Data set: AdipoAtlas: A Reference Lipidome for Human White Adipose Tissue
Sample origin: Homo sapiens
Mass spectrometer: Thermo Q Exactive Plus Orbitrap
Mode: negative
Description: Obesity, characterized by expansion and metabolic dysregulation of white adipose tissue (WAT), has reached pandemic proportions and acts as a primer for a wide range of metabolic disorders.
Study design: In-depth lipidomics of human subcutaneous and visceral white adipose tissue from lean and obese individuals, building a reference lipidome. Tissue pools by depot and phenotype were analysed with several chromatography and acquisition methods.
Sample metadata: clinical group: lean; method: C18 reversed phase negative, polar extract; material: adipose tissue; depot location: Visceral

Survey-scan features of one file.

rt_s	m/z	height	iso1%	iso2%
1664	327.881	4.5e5	-	-
1664	329.879	2.0e5	-	-
1664	503.796	1.3e5	-	-
1664	437.806	1.0e5	-	-
1664	163.882	4.6e4	-	-
1664	113.941	4.0e4	-	-
1664	132.880	3.2e5	-	-
1664	395.868	2.9e5	-	-
1664	220.859	2.1e5	-	-
1664	210.884	1.1e5	-	-
1664	452.811	8.8e4	-	-
1664	144.878	6.0e4	-	-
1664	323.853	5.5e4	-	-
1664	283.891	4.0e4	-	-
1665	152.925	1.3e6	3	48
1665	197.923	2.0e5	-	-
1665	189.863	8.7e4	-	-
1665	126.867	8.4e4	-	-
1665	551.790	8.3e4	40	-
1665	633.754	8.3e4	18	87
1665	174.961	7.3e4	-	-
1665	324.852	4.8e4	-	-
1665	325.850	4.3e4	-	-
1665	176.923	1.9e5	-	-
1665	127.924	1.0e5	-	-
1665	550.792	9.0e4	-	-
1665	130.967	7.0e4	-	-
1666	435.808	1.1e5	-	-
1666	548.794	9.7e4	-	-
1666	454.809	7.7e4	-	-
1666	463.795	5.8e4	-	-
1666	199.921	9.5e4	-	-
1667	155.931	1.1e5	-	-
1667	571.783	4.5e4	-	-
1667	178.978	1.2e6	-	-
1667	153.933	2.5e5	-	-
1667	397.867	1.4e5	-	-
1667	505.794	1.2e5	-	-
1667	146.876	4.4e4	-	-
1668	125.926	2.5e5	-	-
1668	112.940	1.2e5	-	-
1668	169.916	5.7e4	-	-
1668	390.841	4.1e4	-	-
1668	188.868	5.7e4	-	-
1668	375.836	4.5e4	-	-
1668	573.781	4.0e4	-	-
1669	290.838	5.1e4	-	-
1669	373.838	5.0e4	-	-
1669	190.866	4.6e4	-	-
1669	234.856	3.9e4	-	-
1669	159.887	2.7e5	-	-
1669	223.824	1.3e5	-	-
1669	401.825	7.1e4	-	-
1670	225.823	1.2e5	-	-
1670	333.838	1.1e5	-	-
1671	132.868	1.1e6	-	-
1671	205.878	6.1e4	-	-
1671	266.809	4.5e4	-	-
1672	203.879	1.4e5	-	-
1672	465.854	5.9e4	-	-
1672	335.836	5.2e4	-	-
1672	257.785	4.9e4	-	-
1672	443.823	4.2e4	-	-
1673	159.890	1.1e5	-	-
1673	469.812	4.6e4	-	-
1673	403.823	3.9e4	-	-
1673	161.888	5.5e4	-	-
1675	220.913	1.1e5	-	-
1676	142.897	3.5e5	-	-
1678	132.868	1.2e6	-	-
1678	463.856	1.2e5	-	-
1678	205.878	5.6e4	-	-
1678	160.897	6.5e4	-	-
1678	356.827	6.3e4	-	-
1679	259.783	5.8e4	-	-
1680	222.911	5.6e4	-	-
1681	161.885	1.1e5	-	-
1682	226.869	6.7e4	-	-
1684	531.844	4.6e4	-	-
1685	271.867	4.6e4	-	-
1685	178.978	1.0e6	-	-
1685	238.894	7.8e4	-	-
1685	161.884	6.6e4	-	-
1685	272.899	5.3e4	-	-
1686	441.825	4.1e4	-	-
1686	339.854	5.4e4	-	-
1687	294.857	4.0e4	-	-
1688	335.896	9.0e4	-	-
1688	265.911	4.7e4	-	-
1692	333.898	1.8e5	-	-
1693	142.897	3.1e5	-	-
1693	216.909	9.6e4	-	-
1695	196.805	7.6e5	-	-
1695	142.897	3.0e5	-	-
1695	100.905	6.1e5	-	-
1696	134.865	8.5e5	-	-
1697	193.851	4.5e4	-	-
1698	202.799	8.3e4	-	-
1698	288.900	6.8e4	-	-
1699	336.655	5.3e4	-	-
